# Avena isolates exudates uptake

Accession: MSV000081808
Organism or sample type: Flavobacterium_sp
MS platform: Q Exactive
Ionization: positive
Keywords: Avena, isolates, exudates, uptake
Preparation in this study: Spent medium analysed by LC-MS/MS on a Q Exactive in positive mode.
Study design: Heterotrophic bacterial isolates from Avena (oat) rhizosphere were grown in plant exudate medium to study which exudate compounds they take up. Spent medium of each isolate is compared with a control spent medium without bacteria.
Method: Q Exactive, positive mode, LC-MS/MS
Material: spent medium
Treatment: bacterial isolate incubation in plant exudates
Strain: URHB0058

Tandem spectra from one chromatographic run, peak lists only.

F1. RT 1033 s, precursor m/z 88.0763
50-100%: 88.0766. 15-50%: 70.0662. 4-15%: 72.0454, 72.0818.

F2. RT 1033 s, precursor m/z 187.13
50-100%: 88.0224, 104.9930. 15-50%: 187.1268. 4-15%: 83.0866.

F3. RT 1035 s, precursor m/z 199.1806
50-100%: 74.0974. 15-50%: 69.0709, 100.0765, 111.1177, 199.1811. 4-15%: 55.0554, 84.0819, 179.1292.

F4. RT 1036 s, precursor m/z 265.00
50-100%: 241.9880, 265.0040. 15-50%: 223.9776, 256.0033. 4-15%: 104.8500, 229.8299.

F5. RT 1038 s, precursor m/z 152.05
50-100%: 152.0478. 15-50%: 58.0662, 59.0740. 0-4%: 129.8980.

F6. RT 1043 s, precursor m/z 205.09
50-100%: 149.0237. 15-50%: 57.0710, 164.9208. 4-15%: 116.0536.

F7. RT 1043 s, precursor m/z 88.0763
50-100%: 88.0765. 15-50%: 70.0661. 4-15%: 72.0455, 72.0817.

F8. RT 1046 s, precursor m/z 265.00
50-100%: 241.9879, 265.0032. 15-50%: 223.9771, 256.0035. 4-15%: 196.9659.

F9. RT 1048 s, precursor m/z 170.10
50-100%: 89.0717, 170.0971. 15-50%: 72.0454. 4-15%: 51.2890, 89.5202.

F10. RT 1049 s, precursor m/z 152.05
50-100%: 152.0477. 15-50%: 58.0662, 59.0740. 0-4%: 74.9529, 107.0683.

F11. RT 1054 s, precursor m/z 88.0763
50-100%: 88.0766. 15-50%: 70.0661. 4-15%: 72.0454, 72.0818.

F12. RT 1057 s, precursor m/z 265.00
50-100%: 241.9882. 15-50%: 223.9783, 256.0037. 4-15%: 245.8832.

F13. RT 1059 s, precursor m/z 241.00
50-100%: 117.9418, 213.9933, 232.0042. 15-50%: 114.8404.

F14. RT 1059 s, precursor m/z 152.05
50-100%: 152.0477. 15-50%: 58.0662, 59.0740. 0-4%: 60.5119, 65.3377, 93.3702.

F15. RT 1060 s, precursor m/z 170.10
50-100%: 89.0718, 170.0967. 15-50%: 72.0453.

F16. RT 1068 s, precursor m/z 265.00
50-100%: 241.9883, 265.0038. 15-50%: 223.9769, 256.0036. 4-15%: 248.9205.

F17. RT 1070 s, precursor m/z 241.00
50-100%: 160.1001, 172.7984, 213.9932, 232.0032. 15-50%: 51.0138.

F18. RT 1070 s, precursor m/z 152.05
50-100%: 152.0477. 15-50%: 58.0663, 59.0740. 0-4%: 58.9024, 61.0759.

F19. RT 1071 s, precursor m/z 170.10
50-100%: 89.0718, 170.0972. 15-50%: 72.0454.

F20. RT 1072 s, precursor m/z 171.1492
50-100%: 72.0454, 89.0717, 171.1495. 4-15%: 83.0863.

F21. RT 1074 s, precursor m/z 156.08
50-100%: 110.0720. 15-50%: 156.0774. 4-15%: 95.0612, 111.0556.

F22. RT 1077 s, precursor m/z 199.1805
50-100%: 74.0974. 15-50%: 69.0708, 100.0764, 111.1176, 199.1806. 4-15%: 175.9856.

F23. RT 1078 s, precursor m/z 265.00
50-100%: 241.9880. 15-50%: 223.9769, 256.0034. 4-15%: 242.0123.

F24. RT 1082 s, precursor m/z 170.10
50-100%: 72.0453, 89.0719, 170.0968. 4-15%: 93.0580.

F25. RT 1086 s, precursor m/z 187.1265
50-100%: 88.0225. 15-50%: 83.0864, 187.1267. 4-15%: 104.9930.

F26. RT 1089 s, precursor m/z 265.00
50-100%: 241.9879. 15-50%: 223.9775, 256.0036.

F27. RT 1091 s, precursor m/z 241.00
50-100%: 241.0040. 4-15%: 138.9147, 188.0349, 213.9932, 231.7551, 232.0043.

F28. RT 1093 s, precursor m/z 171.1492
50-100%: 89.0718, 171.1497. 15-50%: 72.0454. 4-15%: 83.0866.

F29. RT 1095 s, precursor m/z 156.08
50-100%: 110.0719. 15-50%: 95.0610, 156.0775.

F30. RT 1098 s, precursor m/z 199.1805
50-100%: 74.0974. 15-50%: 69.0708, 100.0764, 199.1816. 4-15%: 111.1176, 175.9859.

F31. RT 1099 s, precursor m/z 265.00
50-100%: 241.9878. 15-50%: 223.9778, 256.0032.

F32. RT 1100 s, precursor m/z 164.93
50-100%: 142.0355, 164.9311. 15-50%: 119.0194. 4-15%: 62.9828, 101.0097, 102.0558, 137.0294, 160.0454.

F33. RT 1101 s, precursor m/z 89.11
50-100%: 70.0661, 72.0817. 15-50%: 72.0454.

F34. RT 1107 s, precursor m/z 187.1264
50-100%: 88.0224. 15-50%: 187.1269. 4-15%: 83.0864.

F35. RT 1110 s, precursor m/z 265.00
50-100%: 241.9879, 265.0038. 15-50%: 223.9769, 256.0037. 4-15%: 223.9586.

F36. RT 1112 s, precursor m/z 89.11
50-100%: 70.0661, 72.0817. 15-50%: 72.0453. 4-15%: 71.0695.

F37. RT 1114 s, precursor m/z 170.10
50-100%: 72.0452, 89.0717, 170.0971. 4-15%: 83.0863, 93.0583.

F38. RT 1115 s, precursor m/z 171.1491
50-100%: 72.0453, 89.0717, 171.1497. 4-15%: 83.0865.

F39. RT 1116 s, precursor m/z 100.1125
50-100%: 59.0614, 83.0864. 15-50%: 55.0553, 100.1128. 4-15%: 56.9658.

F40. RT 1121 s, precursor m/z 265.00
50-100%: 241.9879, 265.0039. 15-50%: 223.9776, 256.0035.

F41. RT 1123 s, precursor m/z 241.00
50-100%: 241.0038. 15-50%: 213.9928, 232.0033. 4-15%: 55.0554.

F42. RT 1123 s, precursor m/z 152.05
50-100%: 152.0476. 15-50%: 58.0662, 59.0740. 0-4%: 124.9789, 130.0988.

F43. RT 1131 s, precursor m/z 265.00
50-100%: 241.9881, 265.0038. 15-50%: 223.9771, 256.0031.

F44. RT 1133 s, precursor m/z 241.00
50-100%: 241.0039. 15-50%: 232.0051. 4-15%: 74.0407, 213.9931.

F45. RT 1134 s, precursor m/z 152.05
50-100%: 152.0476. 15-50%: 58.0661, 59.0740. 0-4%: 70.0093.

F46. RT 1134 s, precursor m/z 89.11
50-100%: 70.0661, 72.0453, 72.0817. 4-15%: 71.0696.

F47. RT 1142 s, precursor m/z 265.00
50-100%: 241.9880. 15-50%: 223.9776, 256.0035. 4-15%: 95.9371, 198.8963.

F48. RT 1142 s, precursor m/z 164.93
50-100%: 142.0354. 15-50%: 62.9828, 119.0194, 164.9310. 4-15%: 53.9893, 79.9587, 89.0058, 101.0094, 102.0557, 104.8986, 124.0250.

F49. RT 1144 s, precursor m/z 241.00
50-100%: 213.9929, 232.0029. 15-50%: 58.0128, 58.9872, 142.8116, 157.0643, 212.9868.

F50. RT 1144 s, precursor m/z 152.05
50-100%: 152.0477. 15-50%: 58.0662, 59.0740. 0-4%: 89.0603.

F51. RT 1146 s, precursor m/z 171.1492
50-100%: 72.0454, 89.0718, 171.1498. 15-50%: 83.0865.
